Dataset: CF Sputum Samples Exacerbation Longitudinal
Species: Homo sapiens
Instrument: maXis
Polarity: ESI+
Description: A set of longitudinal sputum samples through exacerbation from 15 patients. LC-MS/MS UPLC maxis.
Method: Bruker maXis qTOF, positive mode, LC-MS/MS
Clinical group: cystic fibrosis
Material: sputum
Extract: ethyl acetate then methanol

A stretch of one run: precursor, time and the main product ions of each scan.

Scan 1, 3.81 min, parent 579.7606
Mz:195.0785 intensity:73; Mz:231.1775 intensity:71; Mz:443.4718 intensity:66; Mz:451.1883 intensity:70; Mz:464.6766 intensity:73; Mz:494.2256 intensity:92; Mz:500.7094 intensity:74; Mz:501.2204 intensity:71; Mz:523.2189 intensity:249; Mz:523.7177 intensity:159; Mz:524.2170 intensity:104; Mz:536.2382 intensity:76; Mz:570.7589 intensity:78; Mz:579.7612 intensity:999

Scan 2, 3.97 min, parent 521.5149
Mz:183.1230 intensity:791; Mz:214.0975 intensity:467; Mz:261.1628 intensity:908; Mz:263.1430 intensity:999; Mz:264.1473 intensity:642; Mz:423.1815 intensity:623; Mz:433.8432 intensity:493; Mz:444.3985 intensity:532; Mz:451.4965 intensity:746; Mz:474.8588 intensity:467; Mz:479.0008 intensity:467; Mz:507.5001 intensity:707; Mz:507.9990 intensity:532; Mz:508.6915 intensity:539

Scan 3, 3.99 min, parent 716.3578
Mz:276.1383 intensity:466; Mz:279.1774 intensity:500; Mz:326.1638 intensity:638; Mz:354.1504 intensity:843; Mz:384.1514 intensity:999; Mz:468.2477 intensity:505; Mz:479.2308 intensity:466; Mz:497.2373 intensity:649; Mz:615.2921 intensity:455; Mz:632.3192 intensity:682; Mz:644.3199 intensity:494; Mz:645.3219 intensity:699; Mz:662.3257 intensity:866; Mz:663.3143 intensity:688

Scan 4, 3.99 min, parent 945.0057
Mz:175.0430 intensity:389; Mz:298.1416 intensity:428; Mz:351.1917 intensity:421; Mz:428.2033 intensity:402; Mz:535.7820 intensity:402; Mz:565.3058 intensity:389; Mz:606.1981 intensity:408; Mz:635.3527 intensity:474; Mz:802.0976 intensity:493; Mz:862.0038 intensity:428; Mz:872.1362 intensity:402; Mz:896.7693 intensity:389; Mz:913.6426 intensity:421; Mz:945.0063 intensity:999

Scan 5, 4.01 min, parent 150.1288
Mz:106.0659 intensity:97; Mz:109.0816 intensity:127; Mz:116.9294 intensity:117; Mz:120.0821 intensity:346; Mz:120.9448 intensity:113; Mz:122.0969 intensity:93; Mz:134.0116 intensity:107; Mz:134.0977 intensity:825; Mz:135.1055 intensity:999; Mz:136.1096 intensity:340; Mz:136.9418 intensity:85; Mz:136.9768 intensity:97; Mz:148.1140 intensity:125; Mz:150.1309 intensity:615

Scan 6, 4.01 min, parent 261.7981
Mz:128.0050 intensity:197; Mz:130.0657 intensity:248; Mz:133.9829 intensity:206; Mz:143.9972 intensity:275; Mz:148.0559 intensity:200; Mz:166.9688 intensity:236; Mz:180.9507 intensity:398; Mz:196.9260 intensity:308; Mz:199.0653 intensity:200; Mz:214.9224 intensity:233; Mz:218.9400 intensity:272; Mz:232.1143 intensity:239; Mz:236.9537 intensity:999; Mz:238.9436 intensity:305

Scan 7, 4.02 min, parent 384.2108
Mz:130.0679 intensity:621; Mz:132.0824 intensity:598; Mz:159.0922 intensity:999; Mz:170.0626 intensity:683; Mz:200.1507 intensity:395; Mz:253.0353 intensity:384; Mz:272.1764 intensity:514; Mz:293.8138 intensity:429; Mz:299.9086 intensity:395; Mz:313.0801 intensity:435; Mz:329.8894 intensity:626; Mz:354.9087 intensity:372; Mz:355.1602 intensity:564; Mz:360.1545 intensity:435

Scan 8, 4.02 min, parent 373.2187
Mz:120.0831 intensity:714; Mz:132.1019 intensity:999; Mz:141.1070 intensity:434; Mz:159.0939 intensity:875; Mz:180.9458 intensity:434; Mz:228.1300 intensity:440; Mz:239.9321 intensity:472; Mz:272.1809 intensity:862; Mz:299.9898 intensity:453; Mz:325.1424 intensity:490; Mz:328.1494 intensity:527; Mz:336.1433 intensity:472; Mz:336.8808 intensity:744; Mz:355.0850 intensity:440

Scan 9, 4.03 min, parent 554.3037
Mz:120.0814 intensity:999; Mz:121.0841 intensity:175; Mz:165.1046 intensity:810; Mz:166.0878 intensity:264; Mz:214.1564 intensity:142; Mz:242.0821 intensity:112; Mz:242.1550 intensity:103; Mz:248.1405 intensity:110; Mz:259.1113 intensity:236; Mz:276.1367 intensity:983; Mz:277.1417 intensity:290; Mz:279.1733 intensity:159; Mz:327.1767 intensity:73; Mz:389.2202 intensity:124

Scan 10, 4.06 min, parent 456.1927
Mz:110.0754 intensity:466; Mz:159.0929 intensity:999; Mz:199.1776 intensity:460; Mz:320.1576 intensity:886; Mz:338.9106 intensity:539; Mz:349.8727 intensity:453; Mz:350.1631 intensity:526; Mz:366.8707 intensity:466; Mz:396.8813 intensity:480; Mz:406.6602 intensity:546; Mz:413.2865 intensity:533; Mz:420.6877 intensity:480; Mz:440.2839 intensity:480; Mz:445.9059 intensity:559

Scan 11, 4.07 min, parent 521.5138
Mz:251.1268 intensity:641; Mz:395.4771 intensity:958; Mz:398.9576 intensity:558; Mz:408.0403 intensity:572; Mz:419.2099 intensity:606; Mz:419.7046 intensity:917; Mz:435.7356 intensity:579; Mz:462.2390 intensity:999; Mz:476.7449 intensity:868; Mz:485.2425 intensity:696; Mz:485.7501 intensity:662; Mz:498.4888 intensity:834; Mz:511.7680 intensity:710; Mz:519.2765 intensity:558

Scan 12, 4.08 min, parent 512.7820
Mz:159.0921 intensity:453; Mz:159.1144 intensity:999; Mz:160.1193 intensity:281; Mz:171.1001 intensity:304; Mz:201.1289 intensity:445; Mz:246.1528 intensity:316; Mz:272.1786 intensity:379; Mz:411.2153 intensity:429; Mz:411.7170 intensity:402; Mz:419.7291 intensity:328; Mz:420.2524 intensity:320; Mz:420.7245 intensity:300; Mz:439.7663 intensity:289; Mz:511.2356 intensity:312

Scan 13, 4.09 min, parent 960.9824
Mz:116.0767 intensity:296; Mz:173.1288 intensity:265; Mz:407.1925 intensity:224; Mz:430.2509 intensity:465; Mz:458.2468 intensity:999; Mz:459.2483 intensity:282; Mz:498.7577 intensity:258; Mz:555.3016 intensity:286; Mz:677.3141 intensity:245; Mz:730.4058 intensity:251; Mz:806.2796 intensity:238; Mz:846.2879 intensity:231; Mz:851.3091 intensity:251; Mz:926.5129 intensity:276

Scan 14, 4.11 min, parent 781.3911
Mz:127.0386 intensity:330; Mz:132.1039 intensity:290; Mz:155.0875 intensity:277; Mz:200.1422 intensity:568; Mz:261.1661 intensity:290; Mz:388.1635 intensity:286; Mz:406.1652 intensity:616; Mz:407.1603 intensity:290; Mz:424.7263 intensity:290; Mz:519.2609 intensity:999; Mz:533.7892 intensity:277; Mz:650.2875 intensity:295; Mz:668.2289 intensity:304; Mz:736.5828 intensity:304

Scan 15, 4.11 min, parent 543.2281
Mz:112.0406 intensity:482; Mz:120.0818 intensity:496; Mz:201.1373 intensity:581; Mz:308.1066 intensity:482; Mz:346.6883 intensity:482; Mz:379.1626 intensity:489; Mz:395.1743 intensity:510; Mz:396.1569 intensity:999; Mz:451.4958 intensity:744; Mz:452.0096 intensity:815; Mz:490.0886 intensity:559; Mz:496.7196 intensity:517; Mz:528.2812 intensity:545; Mz:543.2242 intensity:815

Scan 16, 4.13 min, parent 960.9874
Mz:132.9952 intensity:361; Mz:155.0826 intensity:349; Mz:439.3657 intensity:415; Mz:448.6755 intensity:355; Mz:458.2477 intensity:578; Mz:716.2538 intensity:355; Mz:729.4352 intensity:415; Mz:750.6987 intensity:415; Mz:755.9152 intensity:361; Mz:763.8810 intensity:385; Mz:892.6201 intensity:373; Mz:895.5420 intensity:421; Mz:938.9426 intensity:397; Mz:960.9756 intensity:999

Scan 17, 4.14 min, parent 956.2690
Mz:339.1127 intensity:693; Mz:342.1835 intensity:719; Mz:437.6903 intensity:906; Mz:614.3300 intensity:666; Mz:729.4025 intensity:719; Mz:816.0061 intensity:786; Mz:816.3074 intensity:759; Mz:822.8710 intensity:746; Mz:833.0356 intensity:733; Mz:882.3750 intensity:906; Mz:892.1445 intensity:759; Mz:946.9668 intensity:733; Mz:953.4971 intensity:799; Mz:954.5126 intensity:999

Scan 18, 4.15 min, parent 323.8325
Mz:123.0440 intensity:432; Mz:129.1033 intensity:469; Mz:130.0665 intensity:999; Mz:171.0610 intensity:413; Mz:202.9166 intensity:469; Mz:204.0295 intensity:438; Mz:253.9067 intensity:419; Mz:263.1317 intensity:518; Mz:278.1186 intensity:426; Mz:289.1385 intensity:426; Mz:290.9006 intensity:635; Mz:294.7937 intensity:462; Mz:306.1439 intensity:870; Mz:320.1707 intensity:419

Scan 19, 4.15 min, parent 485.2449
Mz:215.1449 intensity:170; Mz:330.9281 intensity:166; Mz:349.1566 intensity:222; Mz:354.1518 intensity:226; Mz:363.6550 intensity:222; Mz:372.1574 intensity:348; Mz:405.6995 intensity:540; Mz:413.6963 intensity:200; Mz:419.6993 intensity:255; Mz:428.7033 intensity:824; Mz:429.2032 intensity:381; Mz:429.7059 intensity:154; Mz:470.2399 intensity:184; Mz:485.2438 intensity:999

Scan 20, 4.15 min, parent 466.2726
Mz:130.0486 intensity:341; Mz:132.1026 intensity:729; Mz:159.0940 intensity:999; Mz:159.1147 intensity:796; Mz:229.1172 intensity:440; Mz:255.1545 intensity:341; Mz:269.1616 intensity:488; Mz:272.1042 intensity:341; Mz:272.1760 intensity:492; Mz:370.9646 intensity:388; Mz:371.1640 intensity:341; Mz:373.1906 intensity:473; Mz:388.8929 intensity:459; Mz:413.1214 intensity:436

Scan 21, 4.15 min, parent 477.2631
Mz:129.0677 intensity:180; Mz:132.1055 intensity:319; Mz:159.0916 intensity:235; Mz:159.1149 intensity:999; Mz:187.1089 intensity:260; Mz:227.1833 intensity:219; Mz:258.1631 intensity:185; Mz:272.1774 intensity:454; Mz:357.8731 intensity:208; Mz:360.1696 intensity:224; Mz:367.0842 intensity:194; Mz:384.2195 intensity:255; Mz:413.4653 intensity:192; Mz:468.2472 intensity:333

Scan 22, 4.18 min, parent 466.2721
Mz:119.0481 intensity:289; Mz:270.9597 intensity:330; Mz:323.0643 intensity:316; Mz:351.8298 intensity:298; Mz:353.8662 intensity:339; Mz:357.8957 intensity:298; Mz:370.8854 intensity:556; Mz:380.0622 intensity:353; Mz:388.8909 intensity:999; Mz:388.9952 intensity:321; Mz:406.9174 intensity:375; Mz:411.4161 intensity:312; Mz:418.6696 intensity:357; Mz:428.1786 intensity:325

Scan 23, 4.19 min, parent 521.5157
Mz:120.0824 intensity:909; Mz:171.1209 intensity:336; Mz:346.3970 intensity:388; Mz:358.1179 intensity:336; Mz:407.3009 intensity:365; Mz:445.1918 intensity:336; Mz:448.7134 intensity:374; Mz:449.6752 intensity:369; Mz:451.4919 intensity:999; Mz:470.1952 intensity:398; Mz:489.4956 intensity:578; Mz:491.8525 intensity:360; Mz:498.4974 intensity:525; Mz:507.5099 intensity:686

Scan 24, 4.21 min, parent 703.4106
Mz:166.0947 intensity:264; Mz:229.1567 intensity:303; Mz:263.1414 intensity:999; Mz:265.1533 intensity:257; Mz:328.1909 intensity:945; Mz:441.2794 intensity:760; Mz:442.2754 intensity:599; Mz:508.8890 intensity:282; Mz:554.2734 intensity:260; Mz:630.7359 intensity:310; Mz:644.0099 intensity:557; Mz:653.4793 intensity:300; Mz:701.4073 intensity:268; Mz:703.4169 intensity:325

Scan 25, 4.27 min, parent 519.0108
Mz:102.0745 intensity:605; Mz:159.1186 intensity:724; Mz:166.0947 intensity:614; Mz:187.1461 intensity:742; Mz:219.0766 intensity:660; Mz:375.1353 intensity:586; Mz:376.8796 intensity:586; Mz:404.1300 intensity:660; Mz:404.4862 intensity:614; Mz:451.5027 intensity:999; Mz:467.2480 intensity:706; Mz:469.0005 intensity:779; Mz:498.4989 intensity:632; Mz:507.5191 intensity:907

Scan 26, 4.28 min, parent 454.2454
Mz:120.0871 intensity:447; Mz:130.1031 intensity:364; Mz:281.1504 intensity:364; Mz:288.1343 intensity:370; Mz:335.1387 intensity:441; Mz:342.1909 intensity:381; Mz:360.3623 intensity:397; Mz:384.8377 intensity:409; Mz:387.8515 intensity:364; Mz:388.9075 intensity:999; Mz:412.8585 intensity:436; Mz:413.2682 intensity:364; Mz:427.7134 intensity:364; Mz:442.2279 intensity:392

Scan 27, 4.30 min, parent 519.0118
Mz:159.0809 intensity:377; Mz:171.0792 intensity:395; Mz:186.1273 intensity:419; Mz:201.1232 intensity:389; Mz:358.2309 intensity:359; Mz:409.2110 intensity:431; Mz:434.8221 intensity:562; Mz:437.2241 intensity:359; Mz:442.5042 intensity:431; Mz:449.2870 intensity:377; Mz:451.4971 intensity:999; Mz:498.5136 intensity:473; Mz:499.2283 intensity:365; Mz:516.8530 intensity:425

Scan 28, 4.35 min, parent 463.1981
Mz:146.1177 intensity:260; Mz:326.9319 intensity:332; Mz:328.1602 intensity:290; Mz:330.8263 intensity:315; Mz:375.6762 intensity:281; Mz:376.1691 intensity:294; Mz:381.2076 intensity:264; Mz:392.8658 intensity:260; Mz:399.3632 intensity:285; Mz:416.2583 intensity:281; Mz:418.8911 intensity:332; Mz:454.1996 intensity:269; Mz:454.2998 intensity:260; Mz:463.1917 intensity:999

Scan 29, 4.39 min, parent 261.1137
Mz:115.9631 intensity:341; Mz:150.9125 intensity:556; Mz:177.9249 intensity:367; Mz:187.9237 intensity:403; Mz:191.9446 intensity:367; Mz:198.9098 intensity:331; Mz:200.9293 intensity:780; Mz:203.0981 intensity:321; Mz:218.9406 intensity:922; Mz:220.9334 intensity:331; Mz:227.0633 intensity:326; Mz:236.9507 intensity:999; Mz:237.9487 intensity:392; Mz:254.9577 intensity:770

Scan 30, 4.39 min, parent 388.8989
Mz:186.0839 intensity:496; Mz:203.9243 intensity:679; Mz:210.0602 intensity:496; Mz:213.9345 intensity:583; Mz:235.0403 intensity:503; Mz:248.7638 intensity:655; Mz:269.9234 intensity:999; Mz:274.9027 intensity:639; Mz:290.9009 intensity:559; Mz:291.8896 intensity:543; Mz:304.8872 intensity:751; Mz:319.8920 intensity:512; Mz:352.8771 intensity:576; Mz:387.1917 intensity:503

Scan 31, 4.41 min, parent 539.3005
Mz:173.1153 intensity:309; Mz:235.0739 intensity:369; Mz:433.7272 intensity:347; Mz:439.2393 intensity:862; Mz:442.4849 intensity:510; Mz:442.9964 intensity:484; Mz:480.4858 intensity:553; Mz:485.2542 intensity:309; Mz:489.4934 intensity:304; Mz:498.4942 intensity:999; Mz:499.0038 intensity:326; Mz:499.5499 intensity:309; Mz:507.5041 intensity:712; Mz:508.0019 intensity:459

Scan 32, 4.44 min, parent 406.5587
Mz:183.1176 intensity:830; Mz:223.9283 intensity:843; Mz:270.9728 intensity:830; Mz:272.8828 intensity:895; Mz:274.8788 intensity:830; Mz:276.1572 intensity:779; Mz:295.1150 intensity:895; Mz:302.8784 intensity:843; Mz:343.2667 intensity:869; Mz:357.4177 intensity:830; Mz:365.3779 intensity:804; Mz:380.1779 intensity:804; Mz:396.8734 intensity:791; Mz:404.2301 intensity:999

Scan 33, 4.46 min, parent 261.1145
Mz:115.9674 intensity:193; Mz:143.9946 intensity:209; Mz:149.1136 intensity:167; Mz:165.9331 intensity:188; Mz:172.9612 intensity:180; Mz:198.9402 intensity:196; Mz:200.9246 intensity:694; Mz:201.9341 intensity:222; Mz:218.9411 intensity:623; Mz:219.9380 intensity:180; Mz:220.9334 intensity:177; Mz:236.9509 intensity:999; Mz:237.9503 intensity:248; Mz:238.9487 intensity:214

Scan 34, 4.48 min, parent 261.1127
Mz:102.9693 intensity:225; Mz:116.9145 intensity:221; Mz:130.9353 intensity:237; Mz:187.8828 intensity:228; Mz:192.9385 intensity:247; Mz:200.9289 intensity:999; Mz:201.9030 intensity:240; Mz:201.9348 intensity:228; Mz:203.9151 intensity:237; Mz:209.1699 intensity:231; Mz:218.9429 intensity:607; Mz:236.9502 intensity:730; Mz:254.9525 intensity:401; Mz:254.9829 intensity:237

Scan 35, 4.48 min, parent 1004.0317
Mz:185.0943 intensity:272; Mz:191.0550 intensity:343; Mz:246.0966 intensity:284; Mz:314.1057 intensity:301; Mz:475.7396 intensity:355; Mz:681.8226 intensity:284; Mz:743.7026 intensity:414; Mz:830.3152 intensity:278; Mz:913.6246 intensity:301; Mz:944.0042 intensity:999; Mz:944.1011 intensity:449; Mz:945.0259 intensity:367; Mz:945.9995 intensity:337; Mz:958.7128 intensity:402

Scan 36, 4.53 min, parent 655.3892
Mz:159.0913 intensity:999; Mz:212.1016 intensity:517; Mz:330.1626 intensity:618; Mz:413.2590 intensity:559; Mz:420.2062 intensity:576; Mz:531.4926 intensity:559; Mz:535.9755 intensity:576; Mz:536.0907 intensity:533; Mz:547.8403 intensity:745; Mz:557.7943 intensity:525; Mz:558.2867 intensity:626; Mz:577.3456 intensity:550; Mz:580.2999 intensity:550; Mz:652.8028 intensity:626

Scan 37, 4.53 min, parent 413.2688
Mz:281.8784 intensity:462; Mz:290.9213 intensity:523; Mz:295.9293 intensity:586; Mz:297.9045 intensity:462; Mz:310.9178 intensity:682; Mz:332.8727 intensity:523; Mz:350.8750 intensity:668; Mz:350.9018 intensity:496; Mz:352.8656 intensity:992; Mz:354.8760 intensity:489; Mz:368.8885 intensity:751; Mz:370.8894 intensity:999; Mz:372.8875 intensity:593; Mz:388.8948 intensity:558

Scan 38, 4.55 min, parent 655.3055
Mz:152.0638 intensity:503; Mz:158.9705 intensity:472; Mz:159.0960 intensity:999; Mz:216.1145 intensity:488; Mz:263.1467 intensity:589; Mz:411.1901 intensity:558; Mz:442.2614 intensity:457; Mz:471.2099 intensity:534; Mz:499.8917 intensity:480; Mz:523.2979 intensity:480; Mz:544.2546 intensity:596; Mz:551.4610 intensity:457; Mz:551.5919 intensity:480; Mz:606.3108 intensity:604

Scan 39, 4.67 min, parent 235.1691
Mz:100.9896 intensity:528; Mz:131.0036 intensity:634; Mz:142.0234 intensity:463; Mz:168.9255 intensity:999; Mz:178.9005 intensity:569; Mz:181.9346 intensity:658; Mz:183.9345 intensity:471; Mz:200.9285 intensity:471; Mz:200.9532 intensity:536; Mz:206.9480 intensity:569; Mz:207.9484 intensity:479; Mz:216.9298 intensity:739; Mz:218.9441 intensity:666; Mz:231.9384 intensity:512

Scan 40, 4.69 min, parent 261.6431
Mz:133.9770 intensity:336; Mz:134.9412 intensity:296; Mz:146.9947 intensity:356; Mz:197.0152 intensity:336; Mz:200.9300 intensity:999; Mz:215.0100 intensity:306; Mz:218.9435 intensity:959; Mz:220.9245 intensity:336; Mz:236.9495 intensity:783; Mz:237.9448 intensity:391; Mz:240.9381 intensity:306; Mz:242.9283 intensity:331; Mz:244.9376 intensity:472; Mz:254.9638 intensity:442

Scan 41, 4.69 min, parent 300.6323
Mz:134.9370 intensity:547; Mz:145.9614 intensity:595; Mz:161.9554 intensity:539; Mz:205.1967 intensity:531; Mz:206.1014 intensity:531; Mz:221.0163 intensity:579; Mz:222.9793 intensity:595; Mz:225.8892 intensity:523; Mz:226.1194 intensity:999; Mz:229.9272 intensity:523; Mz:230.9294 intensity:626; Mz:239.0143 intensity:516; Mz:262.2458 intensity:539; Mz:277.9327 intensity:555

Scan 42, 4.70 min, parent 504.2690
Mz:112.0764 intensity:496; Mz:129.1017 intensity:448; Mz:140.1488 intensity:598; Mz:249.9518 intensity:582; Mz:292.8969 intensity:464; Mz:323.1895 intensity:566; Mz:330.3957 intensity:519; Mz:338.3472 intensity:464; Mz:352.8870 intensity:535; Mz:363.2810 intensity:503; Mz:364.8949 intensity:606; Mz:367.1681 intensity:503; Mz:502.4598 intensity:999; Mz:504.2663 intensity:653

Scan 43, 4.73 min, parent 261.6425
Mz:143.9969 intensity:535; Mz:174.9641 intensity:248; Mz:175.1168 intensity:241; Mz:186.8993 intensity:238; Mz:200.9301 intensity:423; Mz:202.0585 intensity:286; Mz:203.9641 intensity:269; Mz:214.9545 intensity:241; Mz:218.9391 intensity:821; Mz:236.9504 intensity:999; Mz:237.9499 intensity:283; Mz:238.9436 intensity:304; Mz:254.9609 intensity:440; Mz:255.1195 intensity:311

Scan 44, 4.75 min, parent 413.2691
Mz:214.0801 intensity:618; Mz:243.8756 intensity:681; Mz:273.9260 intensity:654; Mz:281.8917 intensity:636; Mz:292.9182 intensity:627; Mz:311.8769 intensity:627; Mz:314.8582 intensity:954; Mz:350.8827 intensity:999; Mz:354.8817 intensity:908; Mz:368.8944 intensity:654; Mz:369.8855 intensity:672; Mz:371.8844 intensity:854; Mz:388.9010 intensity:654; Mz:389.8710 intensity:699

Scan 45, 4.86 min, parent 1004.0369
Mz:183.1553 intensity:187; Mz:226.1675 intensity:292; Mz:229.1553 intensity:219; Mz:246.1247 intensity:313; Mz:413.2549 intensity:199; Mz:520.0024 intensity:203; Mz:810.6879 intensity:191; Mz:840.6640 intensity:203; Mz:847.4636 intensity:215; Mz:855.1169 intensity:211; Mz:880.6497 intensity:211; Mz:888.1425 intensity:215; Mz:943.9969 intensity:999; Mz:944.9984 intensity:398

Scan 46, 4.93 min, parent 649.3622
Mz:107.9683 intensity:479; Mz:217.1404 intensity:999; Mz:218.1431 intensity:376; Mz:245.1340 intensity:383; Mz:247.0748 intensity:390; Mz:306.1604 intensity:390; Mz:364.8569 intensity:452; Mz:374.2839 intensity:452; Mz:523.2523 intensity:376; Mz:525.7775 intensity:424; Mz:550.0411 intensity:383; Mz:550.7835 intensity:376; Mz:579.0780 intensity:383; Mz:595.6748 intensity:390

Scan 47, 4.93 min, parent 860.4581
Mz:216.0976 intensity:929; Mz:267.1416 intensity:488; Mz:381.1797 intensity:999; Mz:382.1923 intensity:697; Mz:451.2211 intensity:527; Mz:476.2563 intensity:441; Mz:608.3364 intensity:418; Mz:647.8444 intensity:503; Mz:670.4224 intensity:651; Mz:672.3510 intensity:465; Mz:741.7067 intensity:426; Mz:743.7733 intensity:441; Mz:758.7358 intensity:674; Mz:851.4485 intensity:635

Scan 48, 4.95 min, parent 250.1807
Mz:143.0070 intensity:503; Mz:145.0155 intensity:488; Mz:164.9297 intensity:527; Mz:173.9284 intensity:599; Mz:173.9678 intensity:527; Mz:182.9372 intensity:488; Mz:186.9482 intensity:496; Mz:189.1534 intensity:488; Mz:191.9390 intensity:591; Mz:194.9173 intensity:799; Mz:200.9450 intensity:543; Mz:212.9459 intensity:519; Mz:234.8451 intensity:527; Mz:238.8710 intensity:999

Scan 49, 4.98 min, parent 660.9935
Mz:185.1755 intensity:368; Mz:216.1438 intensity:355; Mz:229.1568 intensity:999; Mz:230.1748 intensity:392; Mz:312.1758 intensity:349; Mz:320.3371 intensity:558; Mz:368.1985 intensity:362; Mz:414.2346 intensity:429; Mz:511.0688 intensity:380; Mz:521.6238 intensity:392; Mz:533.7386 intensity:374; Mz:546.4297 intensity:423; Mz:573.2261 intensity:362; Mz:601.8205 intensity:374

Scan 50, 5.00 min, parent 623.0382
Mz:136.0722 intensity:679; Mz:145.0803 intensity:999; Mz:309.1275 intensity:570; Mz:397.1470 intensity:600; Mz:416.8188 intensity:699; Mz:455.9929 intensity:600; Mz:471.8538 intensity:689; Mz:472.8746 intensity:740; Mz:478.3085 intensity:719; Mz:478.8092 intensity:640; Mz:505.3172 intensity:590; Mz:525.7820 intensity:689; Mz:540.0209 intensity:570; Mz:623.0399 intensity:889

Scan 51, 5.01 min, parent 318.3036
Mz:114.0927 intensity:170; Mz:132.1030 intensity:559; Mz:134.9410 intensity:103; Mz:150.1139 intensity:999; Mz:200.9511 intensity:85; Mz:212.9208 intensity:102; Mz:242.2478 intensity:157; Mz:253.8559 intensity:70; Mz:256.2686 intensity:175; Mz:274.2769 intensity:374; Mz:275.2762 intensity:79; Mz:298.8843 intensity:73; Mz:299.2388 intensity:71; Mz:318.3034 intensity:412

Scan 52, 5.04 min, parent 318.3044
Mz:88.0757 intensity:193; Mz:98.9896 intensity:210; Mz:102.0918 intensity:199; Mz:132.1029 intensity:999; Mz:133.1008 intensity:235; Mz:136.9442 intensity:235; Mz:150.1130 intensity:923; Mz:198.9566 intensity:210; Mz:256.2606 intensity:204; Mz:268.8997 intensity:218; Mz:274.2778 intensity:442; Mz:278.9028 intensity:213; Mz:292.9105 intensity:207; Mz:318.3072 intensity:574

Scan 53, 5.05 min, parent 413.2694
Mz:112.1101 intensity:331; Mz:269.9156 intensity:404; Mz:300.8453 intensity:346; Mz:316.8568 intensity:400; Mz:324.7513 intensity:375; Mz:334.8628 intensity:331; Mz:335.8624 intensity:341; Mz:341.8707 intensity:331; Mz:348.0027 intensity:356; Mz:350.8788 intensity:546; Mz:352.8718 intensity:707; Mz:368.8887 intensity:999; Mz:370.8880 intensity:375; Mz:371.8912 intensity:434

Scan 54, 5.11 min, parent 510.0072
Mz:135.0041 intensity:339; Mz:246.0467 intensity:333; Mz:345.2201 intensity:321; Mz:352.9319 intensity:368; Mz:370.8842 intensity:390; Mz:371.8698 intensity:321; Mz:388.8924 intensity:999; Mz:392.8396 intensity:379; Mz:392.8672 intensity:316; Mz:412.2885 intensity:373; Mz:420.9041 intensity:350; Mz:422.9113 intensity:316; Mz:428.8337 intensity:350; Mz:471.1840 intensity:299

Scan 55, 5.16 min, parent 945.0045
Mz:229.1343 intensity:727; Mz:354.1368 intensity:584; Mz:406.1971 intensity:506; Mz:448.7346 intensity:830; Mz:561.8427 intensity:623; Mz:580.3143 intensity:571; Mz:778.1828 intensity:856; Mz:785.8185 intensity:999; Mz:796.6620 intensity:636; Mz:805.5847 intensity:688; Mz:820.4865 intensity:766; Mz:841.2469 intensity:701; Mz:848.6923 intensity:714; Mz:945.0046 intensity:934

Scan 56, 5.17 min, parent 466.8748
Mz:105.0782 intensity:380; Mz:156.0606 intensity:408; Mz:241.0370 intensity:415; Mz:261.9869 intensity:408; Mz:322.8783 intensity:442; Mz:324.8661 intensity:449; Mz:332.1380 intensity:666; Mz:332.8710 intensity:380; Mz:355.9819 intensity:387; Mz:370.8829 intensity:999; Mz:379.1510 intensity:374; Mz:382.8648 intensity:408; Mz:409.1640 intensity:992; Mz:446.8562 intensity:415

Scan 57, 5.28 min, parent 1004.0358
Mz:138.0574 intensity:333; Mz:215.1442 intensity:483; Mz:300.1415 intensity:375; Mz:381.2970 intensity:383; Mz:385.2478 intensity:450; Mz:631.4810 intensity:400; Mz:783.6888 intensity:516; Mz:785.6623 intensity:450; Mz:790.9987 intensity:508; Mz:792.6788 intensity:608; Mz:863.4535 intensity:333; Mz:871.0023 intensity:350; Mz:944.0073 intensity:999; Mz:944.1701 intensity:416

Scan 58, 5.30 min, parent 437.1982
Mz:109.1003 intensity:200; Mz:124.0838 intensity:223; Mz:226.9104 intensity:220; Mz:230.9333 intensity:213; Mz:286.8554 intensity:181; Mz:301.8645 intensity:207; Mz:319.8813 intensity:249; Mz:323.8482 intensity:175; Mz:329.8786 intensity:207; Mz:359.8826 intensity:191; Mz:368.8812 intensity:242; Mz:373.4027 intensity:194; Mz:395.2099 intensity:197; Mz:437.1998 intensity:999

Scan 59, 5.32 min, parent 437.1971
Mz:95.0845 intensity:470; Mz:248.9585 intensity:503; Mz:275.0706 intensity:364; Mz:280.8953 intensity:417; Mz:303.1348 intensity:351; Mz:316.9196 intensity:390; Mz:321.3852 intensity:503; Mz:330.8878 intensity:430; Mz:338.2191 intensity:496; Mz:350.9643 intensity:351; Mz:357.3839 intensity:384; Mz:358.8527 intensity:397; Mz:422.0318 intensity:437; Mz:437.1956 intensity:999

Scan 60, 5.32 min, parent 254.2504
Mz:102.9410 intensity:361; Mz:162.0086 intensity:367; Mz:176.9069 intensity:421; Mz:182.9292 intensity:385; Mz:183.9103 intensity:403; Mz:184.9427 intensity:361; Mz:202.9252 intensity:716; Mz:203.9101 intensity:355; Mz:215.9097 intensity:433; Mz:216.9334 intensity:367; Mz:234.2294 intensity:373; Mz:234.9482 intensity:999; Mz:235.9474 intensity:355; Mz:248.9410 intensity:584
